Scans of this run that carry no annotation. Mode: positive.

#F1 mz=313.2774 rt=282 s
(169.0710, 52)
(195.0690, 999)
(196.0936, 138)
(240.0718, 179)
(283.1099, 54)

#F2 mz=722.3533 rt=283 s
(414.3196, 85)
(576.3459, 279)
(577.3228, 147)
(578.2433, 40)
(704.3821, 452)
(705.4193, 189)
(706.3871, 57)
(720.4072, 999)

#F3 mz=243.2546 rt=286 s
(116.0235, 58)
(131.0535, 74)
(163.1472, 114)
(165.2090, 78)
(167.1787, 58)
(172.0735, 999)
(173.0286, 182)
(174.0428, 57)
(185.0844, 54)
(192.0528, 124)
(199.1154, 46)
(200.0802, 725)
(208.9908, 58)
(211.8654, 99)
(213.9819, 60)
(215.1175, 97)
(216.0403, 751)
(223.1111, 72)
(224.1414, 113)
(226.0534, 60)

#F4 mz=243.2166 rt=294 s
(157.0647, 50)
(168.0598, 452)
(169.0172, 122)
(170.0260, 41)
(172.1255, 78)
(173.0440, 46)
(184.9679, 62)
(186.0428, 999)
(187.0539, 69)
(188.0668, 182)
(197.0569, 99)
(199.1172, 47)
(200.0506, 56)
(214.8652, 43)
(216.1046, 90)
(223.0046, 110)
(224.0057, 127)
(225.1208, 91)
(229.1464, 54)

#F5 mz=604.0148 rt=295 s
(307.1343, 355)
(309.1357, 202)
(319.1398, 313)
(321.0967, 329)
(361.9545, 999)
(363.9367, 468)
(402.0270, 177)
(418.0555, 196)
(430.1962, 232)
(458.0533, 173)
(470.1077, 185)
(475.0230, 167)
(540.0720, 228)
(542.1162, 216)
(543.0208, 166)
(559.1330, 174)
(561.2037, 178)
(566.3040, 176)
(566.8846, 173)
(567.2311, 244)
(572.1431, 173)
(583.1224, 205)
(584.1616, 420)
(584.5801, 175)
(585.0436, 868)
(585.9313, 754)
(587.0694, 410)
(587.9229, 203)

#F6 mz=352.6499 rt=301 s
(133.1008, 55)
(139.1179, 51)
(151.1309, 73)
(175.0839, 111)
(182.1040, 61)
(193.1297, 260)
(196.1214, 134)
(222.1686, 57)
(231.2409, 40)
(248.1415, 72)
(249.1389, 41)
(261.2289, 64)
(266.1464, 303)
(267.2284, 70)
(273.1796, 51)
(279.1912, 72)
(304.2007, 41)
(316.2221, 999)
(317.2018, 100)
(318.1693, 43)
(333.1644, 106)
(334.2223, 779)
(335.2137, 145)
(336.2578, 290)

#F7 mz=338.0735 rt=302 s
(143.0772, 52)
(151.1713, 56)
(189.0380, 174)
(205.0742, 165)
(206.1333, 43)
(231.0954, 56)
(249.0777, 63)
(267.0547, 196)
(302.2250, 99)
(318.2584, 130)
(319.1706, 55)
(320.2116, 999)
(321.1918, 181)

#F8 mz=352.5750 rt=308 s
(152.1283, 40)
(193.0815, 126)
(196.1453, 59)
(201.1883, 54)
(223.1092, 60)
(231.0947, 58)
(243.0470, 54)
(245.2033, 41)
(261.1461, 66)
(265.1315, 56)
(266.0964, 85)
(267.1022, 78)
(279.1796, 89)
(291.1062, 64)
(315.1909, 96)
(316.1740, 383)
(317.0868, 43)
(333.1506, 222)
(334.2033, 999)
(335.2069, 233)
(336.2699, 138)

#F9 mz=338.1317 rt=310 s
(143.0534, 132)
(168.1197, 53)
(182.0962, 49)
(184.0944, 161)
(186.1724, 64)
(189.0476, 278)
(205.0887, 409)
(206.1079, 40)
(208.0970, 45)
(221.0837, 49)
(231.0487, 94)
(245.1969, 61)
(249.0898, 151)
(267.0369, 561)
(290.9868, 41)
(302.2620, 67)
(318.1670, 230)
(319.1933, 194)
(320.2125, 999)
(321.2156, 234)

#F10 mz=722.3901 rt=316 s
(414.3274, 369)
(415.3564, 176)
(575.3298, 62)
(576.3483, 647)
(577.2977, 357)
(578.2899, 191)
(704.3838, 128)
(720.4299, 999)

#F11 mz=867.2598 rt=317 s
(412.3305, 73)
(413.3245, 76)
(414.2977, 266)
(415.4010, 82)
(576.4557, 46)
(720.4033, 125)
(721.4025, 210)
(722.4317, 999)
(723.3915, 320)
(850.5301, 118)

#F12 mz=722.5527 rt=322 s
(398.1671, 50)
(399.2612, 66)
(414.3272, 610)
(415.2886, 247)
(416.2764, 75)
(576.3346, 835)
(577.2632, 652)
(578.3322, 172)
(580.8351, 51)
(704.3751, 94)
(705.3524, 55)
(720.3680, 999)

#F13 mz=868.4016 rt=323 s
(378.3315, 547)
(379.2348, 58)
(396.2658, 125)
(414.3409, 413)
(415.3382, 184)
(416.3136, 78)
(720.3138, 48)
(722.4280, 999)
(723.3667, 981)
(724.3857, 543)
(850.4733, 340)
(851.3573, 160)
(851.6081, 73)
(866.5118, 344)

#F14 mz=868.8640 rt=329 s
(366.2417, 58)
(378.3193, 282)
(379.3561, 145)
(396.3604, 153)
(414.3438, 378)
(415.3370, 199)
(416.3276, 171)
(530.1313, 45)
(577.3657, 45)
(632.4279, 50)
(705.3334, 59)
(706.4568, 50)
(721.2943, 57)
(722.3968, 857)
(723.4130, 851)
(724.3642, 712)
(764.3815, 84)
(767.7097, 50)
(804.1472, 46)
(850.4815, 999)
(851.4906, 655)
(852.4276, 135)
(866.5642, 916)
(866.9428, 66)

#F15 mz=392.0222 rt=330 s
(179.0786, 107)
(223.0862, 52)
(234.0844, 53)
(262.1259, 102)
(305.1295, 355)
(306.1509, 999)
(307.1503, 206)
(328.2291, 41)
(331.1617, 44)
(356.2352, 73)
(361.1880, 41)
(372.2119, 149)
(373.1714, 273)
(374.1699, 214)
(375.2068, 82)

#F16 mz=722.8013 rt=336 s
(414.3377, 42)
(416.3517, 60)
(577.2857, 47)
(578.3301, 66)
(704.3964, 999)
(705.3736, 356)
(706.3367, 102)
(720.3278, 55)

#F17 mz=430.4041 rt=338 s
(150.1515, 43)
(161.1383, 43)
(191.1373, 61)
(206.1878, 59)
(225.1071, 43)
(340.2899, 125)
(341.3126, 53)
(342.2610, 223)
(343.2604, 92)
(356.3274, 426)
(357.2937, 742)
(358.2754, 999)
(359.2863, 235)
(412.2747, 82)

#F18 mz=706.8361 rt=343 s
(398.3323, 201)
(399.2721, 194)
(400.3847, 68)
(560.3547, 926)
(561.3739, 999)
(562.2984, 113)

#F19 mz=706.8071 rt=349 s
(380.3904, 77)
(381.3409, 58)
(398.3792, 454)
(399.3682, 204)
(400.3910, 62)
(560.3934, 999)
(561.3568, 638)
(562.3147, 214)
(704.4984, 218)

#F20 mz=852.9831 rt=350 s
(398.3618, 353)
(399.3109, 136)
(706.4179, 999)
(707.4290, 686)
(708.4956, 337)
(850.5891, 61)
(852.9915, 47)

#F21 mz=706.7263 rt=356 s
(380.3035, 87)
(381.2481, 57)
(398.3550, 500)
(399.3117, 211)
(560.3313, 999)
(561.3540, 499)
(562.3575, 237)
(704.4244, 142)

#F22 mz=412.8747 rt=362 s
(150.1489, 152)
(159.1896, 150)
(161.1738, 145)
(165.1047, 182)
(181.0802, 198)
(197.1364, 229)
(201.0728, 149)
(209.1402, 267)
(211.2031, 266)
(223.0266, 325)
(236.1207, 260)
(251.2013, 259)
(263.2557, 214)
(269.1530, 150)
(282.0077, 154)
(284.0471, 251)
(285.1157, 150)
(328.0963, 547)
(340.0708, 161)
(368.1243, 195)
(369.0569, 157)
(393.2859, 367)
(394.2346, 999)
(395.0974, 533)
(396.3423, 679)
(408.2672, 333)
(410.2749, 636)
(411.2560, 764)

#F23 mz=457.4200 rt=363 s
(171.1192, 70)
(229.1454, 78)
(265.1943, 59)
(267.1947, 100)
(283.1186, 117)
(285.1520, 45)
(311.1278, 268)
(312.1487, 45)
(379.2272, 253)
(380.2691, 52)
(403.2920, 63)
(421.2757, 999)
(422.2685, 307)
(423.2211, 59)
(439.2552, 78)
(441.2641, 52)

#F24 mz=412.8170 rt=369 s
(133.1421, 91)
(145.1328, 128)
(147.1021, 91)
(150.1841, 103)
(152.1136, 134)
(157.0471, 160)
(161.1415, 159)
(162.1378, 86)
(171.1399, 123)
(174.0219, 86)
(179.1704, 114)
(187.0685, 113)
(235.0962, 106)
(249.1929, 101)
(267.0872, 395)
(309.1589, 116)
(353.2394, 120)
(365.1363, 418)
(368.1412, 127)
(380.2978, 97)
(382.0968, 179)
(387.7104, 90)
(393.1337, 241)
(394.4402, 128)
(395.2806, 283)
(396.2448, 222)
(397.2679, 999)
(398.2752, 105)

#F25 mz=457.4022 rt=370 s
(171.1084, 96)
(209.1048, 88)
(227.1430, 116)
(229.1708, 139)
(265.1335, 147)
(267.1934, 120)
(281.1294, 120)
(283.1394, 318)
(285.1452, 99)
(311.1537, 254)
(325.2127, 108)
(343.1901, 89)
(353.1922, 127)
(365.3058, 106)
(371.1768, 149)
(379.2620, 140)
(391.1945, 93)
(403.2336, 202)
(409.2672, 128)
(420.2975, 97)
(421.2403, 999)
(422.2313, 222)
(423.2564, 303)
(437.2067, 101)
(438.1744, 317)
(439.2174, 563)
(440.2079, 293)
(441.2555, 475)

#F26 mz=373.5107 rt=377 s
(133.1110, 43)
(185.0517, 49)
(191.0210, 43)
(250.1190, 49)
(259.0897, 50)
(271.1312, 99)
(283.1771, 94)
(286.1367, 184)
(287.0544, 57)
(289.1183, 62)
(300.0558, 59)
(301.1078, 999)
(302.0342, 184)
(303.1109, 84)
(313.1293, 43)
(315.0769, 64)
(325.1646, 108)
(327.2217, 63)
(329.1487, 165)
(330.1849, 123)
(342.0588, 71)
(343.1547, 850)
(344.1613, 169)
(345.1290, 175)
(354.0868, 51)
(355.0865, 226)
(356.1867, 581)
(357.2155, 141)

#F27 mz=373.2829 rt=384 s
(164.0034, 54)
(234.1130, 112)
(260.9875, 49)
(269.1214, 77)
(271.0840, 49)
(272.2523, 49)
(286.1665, 126)
(287.1071, 112)
(299.1176, 107)
(300.0878, 265)
(301.1869, 302)
(302.2101, 93)
(312.1587, 52)
(314.2420, 51)
(325.1638, 149)
(326.2028, 81)
(327.1042, 61)
(328.1353, 148)
(329.0988, 99)
(330.0876, 51)
(341.1783, 85)
(342.2009, 341)
(343.1574, 999)
(344.2335, 189)
(353.1327, 124)
(354.1805, 99)
(355.1473, 664)
(356.1448, 533)

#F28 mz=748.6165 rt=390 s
(380.2602, 72)
(381.3232, 86)
(398.3241, 201)
(399.3444, 79)
(602.3510, 999)
(603.3621, 821)
(604.3613, 381)
(688.4131, 333)
(689.3179, 280)
(690.3506, 84)
(746.5599, 463)

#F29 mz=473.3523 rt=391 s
(161.0823, 86)
(221.2133, 84)
(263.1567, 84)
(281.1955, 118)
(297.1799, 82)
(299.1438, 136)
(311.1104, 87)
(369.1634, 87)
(389.3235, 102)
(401.1887, 140)
(407.1679, 102)
(408.9981, 178)
(409.1932, 121)
(411.1299, 99)
(412.2146, 108)
(413.2960, 147)
(419.2237, 335)
(421.2585, 94)
(436.2604, 152)
(437.2238, 573)
(438.1985, 148)
(439.2494, 142)
(453.2332, 98)
(454.2128, 247)
(455.2274, 999)
(456.2738, 311)
(457.2027, 225)
(471.3368, 92)

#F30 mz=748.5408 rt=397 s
(269.0430, 122)
(347.0541, 154)
(373.1863, 157)
(374.1002, 112)
(375.2578, 122)
(398.2311, 285)
(405.2665, 96)
(415.0853, 95)
(450.3039, 98)
(454.1343, 124)
(580.0134, 129)
(602.3414, 999)
(603.3557, 834)
(604.2706, 265)
(607.6155, 100)
(674.1005, 111)
(683.0540, 127)
(685.9504, 171)
(686.2439, 118)
(688.3555, 360)
(689.3484, 388)
(712.2506, 106)
(727.2721, 105)
(728.2114, 249)
(729.3624, 214)
(730.3065, 323)
(731.3666, 559)
(746.4250, 899)

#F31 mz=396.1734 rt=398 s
(143.0141, 221)
(150.1262, 233)
(152.1556, 344)
(157.0991, 348)
(159.1918, 233)
(164.0927, 433)
(165.1345, 182)
(166.1775, 568)
(175.0889, 165)
(178.1450, 210)
(185.1649, 168)
(205.0740, 316)
(248.1404, 192)
(251.1176, 171)
(253.1668, 222)
(255.1071, 191)
(257.1647, 167)
(263.0856, 208)
(282.9852, 200)
(327.2873, 295)
(342.2720, 180)
(376.1892, 458)
(377.1599, 621)
(378.1389, 443)
(380.2408, 262)
(381.2610, 560)
(383.3187, 186)
(394.2927, 999)

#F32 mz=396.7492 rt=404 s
(147.1302, 121)
(157.1393, 158)
(159.0029, 120)
(171.1114, 159)
(183.1471, 121)
(189.0610, 138)
(192.0266, 113)
(197.1739, 119)
(205.0204, 271)
(253.1798, 162)
(265.1788, 159)
(279.2147, 135)
(292.1468, 205)
(309.0937, 141)
(327.3607, 131)
(335.0878, 114)
(342.2330, 201)
(349.1567, 197)
(351.2528, 152)
(352.1602, 122)
(360.2507, 114)
(361.1840, 143)
(377.2303, 999)
(378.1965, 741)
(379.1942, 577)
(382.2173, 114)
(382.3915, 120)
(395.1686, 112)

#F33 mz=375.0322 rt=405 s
(206.0545, 106)
(220.0415, 77)
(221.1522, 61)
(259.0554, 218)
(261.0255, 56)
(269.0773, 161)
(270.1349, 55)
(271.0303, 62)
(285.1013, 57)
(287.0450, 184)
(289.0953, 999)
(290.1449, 286)
(314.1376, 99)
(343.1778, 131)
(345.1594, 254)
(346.2096, 92)
(355.1506, 195)
(356.2159, 405)
(357.1864, 149)
(358.1893, 257)

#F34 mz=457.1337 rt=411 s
(213.0802, 89)
(223.1671, 77)
(225.1117, 85)
(261.1304, 81)
(265.1664, 165)
(281.1189, 159)
(283.1716, 107)
(291.1626, 151)
(295.2115, 194)
(297.1372, 98)
(311.1932, 191)
(315.1449, 113)
(349.1573, 91)
(367.1707, 116)
(379.2094, 84)
(391.2117, 156)
(398.2376, 106)
(403.2317, 177)
(407.2021, 93)
(409.1965, 267)
(419.2024, 390)
(420.2704, 216)
(421.2462, 594)
(422.2631, 214)
(437.1928, 899)
(438.2147, 333)
(439.2567, 999)
(440.2675, 302)

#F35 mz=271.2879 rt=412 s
(109.1467, 160)
(126.0675, 180)
(155.0528, 255)
(160.9906, 154)
(189.1081, 207)
(191.1465, 164)
(195.0739, 347)
(197.2071, 250)
(199.0530, 102)
(201.1053, 175)
(209.0874, 175)
(210.2310, 109)
(211.0510, 330)
(211.2282, 176)
(213.1801, 173)
(222.1465, 116)
(225.0288, 132)
(227.1124, 147)
(229.1339, 317)
(241.1080, 287)
(243.0442, 173)
(248.9593, 172)
(251.0579, 167)
(251.8034, 217)
(253.1635, 999)
(256.0150, 174)

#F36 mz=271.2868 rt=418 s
(121.0842, 174)
(129.0802, 172)
(144.1143, 247)
(145.1783, 342)
(151.1476, 344)
(154.0838, 320)
(159.0530, 381)
(172.1158, 491)
(186.1168, 762)
(205.0178, 418)
(206.9593, 549)
(211.0839, 364)
(214.9992, 350)
(223.0840, 172)
(225.1799, 263)
(227.1466, 210)
(228.1571, 556)
(229.2099, 250)
(234.2717, 223)
(243.1162, 999)
(243.8655, 170)
(250.9594, 688)
(251.1736, 902)
(252.1078, 922)
(253.0814, 818)
(254.2731, 268)
(258.0531, 351)

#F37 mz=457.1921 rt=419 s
(139.1670, 52)
(265.1546, 103)
(279.1664, 51)
(281.1560, 177)
(283.1479, 109)
(293.1907, 86)
(333.1802, 66)
(345.1323, 66)
(369.1828, 67)
(373.1491, 67)
(381.2022, 72)
(385.2546, 60)
(391.2083, 121)
(392.2237, 52)
(401.1869, 60)
(403.2777, 189)
(404.2742, 104)
(409.2587, 79)
(413.1957, 54)
(419.2312, 176)
(420.2117, 66)
(421.2539, 478)
(422.1835, 178)
(423.3094, 75)
(437.2043, 532)
(438.2035, 261)
(439.2468, 999)
(440.2259, 227)

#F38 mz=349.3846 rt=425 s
(128.0578, 185)
(131.1105, 260)
(143.1178, 364)
(145.0956, 599)
(147.1408, 191)
(155.0950, 310)
(157.1364, 541)
(159.1416, 204)
(169.0996, 292)
(171.1661, 356)
(173.0937, 553)
(175.0986, 229)
(185.1752, 267)
(187.1247, 465)
(189.0617, 512)
(190.1111, 164)
(191.0782, 578)
(197.0873, 666)
(201.0693, 341)
(203.1296, 717)
(211.1151, 232)
(213.1296, 208)
(215.1428, 482)
(225.1151, 278)
(233.1469, 230)
(243.1104, 999)
(261.0898, 235)
(331.1969, 418)

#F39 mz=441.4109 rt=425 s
(171.1368, 120)
(209.1090, 56)
(211.1962, 62)
(227.1288, 104)
(229.1565, 410)
(230.0914, 77)
(245.0683, 59)
(265.1465, 120)
(266.0488, 57)
(267.1619, 165)
(268.1736, 58)
(281.1443, 76)
(283.1675, 185)
(285.1198, 99)
(293.1453, 89)
(324.2003, 91)
(329.1843, 74)
(335.1103, 145)
(353.1703, 62)
(365.2541, 392)
(366.2107, 120)
(387.2178, 134)
(405.2226, 537)
(406.2311, 109)
(422.2390, 163)
(423.2747, 999)
(424.2775, 236)
(425.2318, 206)

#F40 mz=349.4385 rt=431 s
(133.1175, 300)
(143.0845, 278)
(145.1099, 879)
(147.0276, 211)
(155.1190, 272)
(159.1978, 368)
(169.1095, 270)
(171.1480, 509)
(173.1674, 608)
(175.1166, 419)
(183.1093, 300)
(185.1373, 409)
(187.1245, 475)
(189.0928, 517)
(191.1091, 420)
(193.1046, 252)
(197.1019, 608)
(201.0850, 252)
(203.0472, 227)
(215.0905, 651)
(225.1337, 628)
(231.1336, 277)
(233.0954, 353)
(243.0908, 999)
(245.1420, 214)
(261.0717, 320)
(313.2025, 298)
(331.2032, 546)

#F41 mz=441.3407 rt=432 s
(229.1265, 75)
(245.1355, 54)
(261.1280, 46)
(264.0640, 58)
(265.0804, 56)
(267.2123, 116)
(283.1571, 65)
(285.1852, 82)
(293.1751, 44)
(295.1314, 51)
(299.1398, 54)
(311.0917, 62)
(313.1839, 57)
(325.1958, 51)
(353.1833, 113)
(365.2140, 57)
(375.2452, 54)
(387.2446, 52)
(393.1809, 64)
(404.1956, 58)
(405.2488, 336)
(406.2226, 95)
(411.2325, 65)
(421.2691, 238)
(422.2226, 291)
(423.2409, 999)
(424.2218, 301)
(425.2786, 50)

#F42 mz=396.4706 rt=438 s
(164.1120, 129)
(166.1603, 170)
(233.0531, 132)
(245.1862, 87)
(247.1002, 78)
(269.0877, 126)
(270.0358, 80)
(272.0369, 249)
(280.1029, 76)
(283.0207, 83)
(285.1531, 76)
(291.0701, 86)
(297.0652, 72)
(299.2029, 76)
(313.0913, 114)
(324.0856, 999)
(325.0247, 221)
(339.2047, 110)
(351.1850, 82)
(352.1451, 293)
(353.1470, 141)
(359.2167, 102)
(360.1353, 103)
(367.1245, 92)
(377.2544, 538)
(378.1944, 159)
(379.1780, 83)
(380.2761, 81)

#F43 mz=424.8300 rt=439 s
(245.1522, 71)
(253.1225, 64)
(261.1206, 63)
(265.1116, 112)
(269.1386, 73)
(281.1235, 221)
(283.2631, 63)
(293.1366, 79)
(295.1330, 82)
(307.1640, 82)
(311.1646, 74)
(317.1454, 70)
(321.1917, 62)
(335.1628, 104)
(349.2289, 89)
(365.2082, 74)
(375.2646, 65)
(377.2484, 118)
(379.2366, 72)
(387.1978, 146)
(389.2307, 172)
(393.2131, 181)
(395.3275, 94)
(397.3565, 62)
(405.2613, 999)
(406.2205, 361)
(407.2336, 748)
(408.2773, 97)

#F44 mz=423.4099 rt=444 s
(241.1215, 72)
(243.0689, 107)
(251.0808, 68)
(255.1180, 98)
(265.1539, 122)
(267.1915, 69)
(281.1541, 237)
(283.1640, 312)
(293.1436, 67)
(297.1569, 69)
(305.1155, 89)
(309.1913, 94)
(311.1771, 162)
(312.1611, 63)
(313.1811, 107)
(335.1411, 84)
(336.1293, 80)
(353.1430, 113)
(363.2125, 94)
(365.1916, 79)
(377.2760, 130)
(387.2887, 154)
(393.2291, 123)
(395.2721, 99)
(403.2338, 177)
(404.2331, 268)
(405.2435, 999)
(406.3029, 185)

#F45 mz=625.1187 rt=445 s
(301.2339, 136)
(345.2025, 179)
(411.1394, 123)
(427.1779, 155)
(443.2500, 116)
(446.2010, 125)
(461.2637, 328)
(463.2202, 999)
(464.2411, 321)
(465.2439, 322)
(502.1236, 120)
(505.2610, 142)
(507.2601, 191)
(511.1513, 142)
(521.1858, 146)
(565.2899, 176)
(571.3521, 116)
(589.2193, 243)
(590.1561, 132)
(592.1323, 167)
(594.1206, 122)
(605.2134, 455)
(606.2957, 403)
(607.1995, 919)
(608.2506, 550)
(609.2631, 698)
(610.1197, 168)
(623.2213, 539)

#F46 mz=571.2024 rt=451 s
(269.1821, 114)
(407.3173, 42)
(409.2928, 999)
(410.2936, 326)

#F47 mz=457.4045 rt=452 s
(223.1378, 54)
(241.1276, 48)
(265.1821, 76)
(267.1671, 70)
(269.1020, 73)
(283.1733, 70)
(285.1071, 73)
(293.1979, 72)
(297.1525, 64)
(329.1337, 54)
(341.1398, 54)
(393.2185, 81)
(396.1925, 544)
(397.2660, 167)
(398.2269, 49)
(403.1756, 75)
(405.2553, 89)
(410.2514, 50)
(413.2078, 66)
(420.1849, 72)
(421.2196, 483)
(422.2332, 145)
(423.2304, 212)
(437.2280, 60)
(438.2208, 230)
(439.2139, 999)
(440.2415, 354)
(441.2513, 350)

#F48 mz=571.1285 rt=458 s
(211.1544, 44)
(227.2321, 53)
(228.0805, 83)
(265.0847, 101)
(267.1140, 94)
(268.1294, 46)
(269.2005, 52)
(376.2441, 43)
(389.2395, 121)
(390.3405, 187)
(391.2657, 70)
(392.2195, 74)
(396.1946, 116)
(407.2385, 385)
(408.3124, 359)
(409.2721, 999)
(410.2673, 303)
(411.2736, 69)
(427.2996, 47)
(437.1992, 47)
(484.2209, 45)
(510.3737, 61)
(551.3397, 74)
(552.2247, 110)
(553.2686, 206)
(554.2085, 123)
(554.4880, 50)
(555.2373, 45)

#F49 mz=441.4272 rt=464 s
(227.1812, 67)
(263.0479, 45)
(265.1140, 75)
(266.1608, 45)
(271.1059, 63)
(273.1324, 48)
(281.1670, 158)
(283.1504, 54)
(284.1687, 44)
(291.0824, 73)
(297.1272, 66)
(307.2012, 45)
(315.2335, 59)
(335.2706, 45)
(349.1797, 51)
(353.1720, 85)
(383.2848, 45)
(387.2322, 145)
(393.2844, 66)
(395.2179, 51)
(405.2284, 489)
(406.1881, 181)
(411.2663, 60)
(422.2578, 123)
(423.2379, 999)
(423.9935, 43)
(424.2581, 205)
(425.2505, 165)

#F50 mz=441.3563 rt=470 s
(215.1224, 60)
(225.1253, 47)
(227.1162, 44)
(265.1787, 91)
(267.1936, 77)
(281.1855, 61)
(283.1532, 86)
(285.1553, 66)
(319.2205, 43)
(349.1535, 83)
(369.2431, 91)
(370.1726, 82)
(387.3192, 60)
(393.2652, 131)
(395.2671, 56)
(405.2226, 349)
(406.2427, 54)
(421.1988, 199)
(422.2714, 194)
(423.2516, 999)
(424.2462, 228)
(425.2716, 61)

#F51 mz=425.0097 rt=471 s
(215.1435, 78)
(225.1563, 63)
(227.1346, 77)
(229.0469, 63)
(243.1237, 219)
(245.1221, 66)
(267.1664, 120)
(269.1409, 93)
(281.1707, 103)
(283.1716, 244)
(285.1563, 86)
(295.2334, 72)
(311.1486, 89)
(325.1710, 95)
(337.1918, 240)
(349.2075, 82)
(353.1927, 60)
(355.1618, 61)
(367.2400, 88)
(379.2088, 76)
(387.2223, 85)
(389.2247, 306)
(393.2591, 88)
(395.2469, 131)
(405.2396, 578)
(406.2372, 149)
(407.2437, 999)
(408.1784, 107)

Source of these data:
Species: Fungi
MS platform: amaZon X
Preparation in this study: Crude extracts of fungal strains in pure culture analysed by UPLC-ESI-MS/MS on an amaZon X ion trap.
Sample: method: UPLC-ESI-MS/MS, amaZon X; material: crude extract of pure fungal culture; setting: root endosphere isolate
Project: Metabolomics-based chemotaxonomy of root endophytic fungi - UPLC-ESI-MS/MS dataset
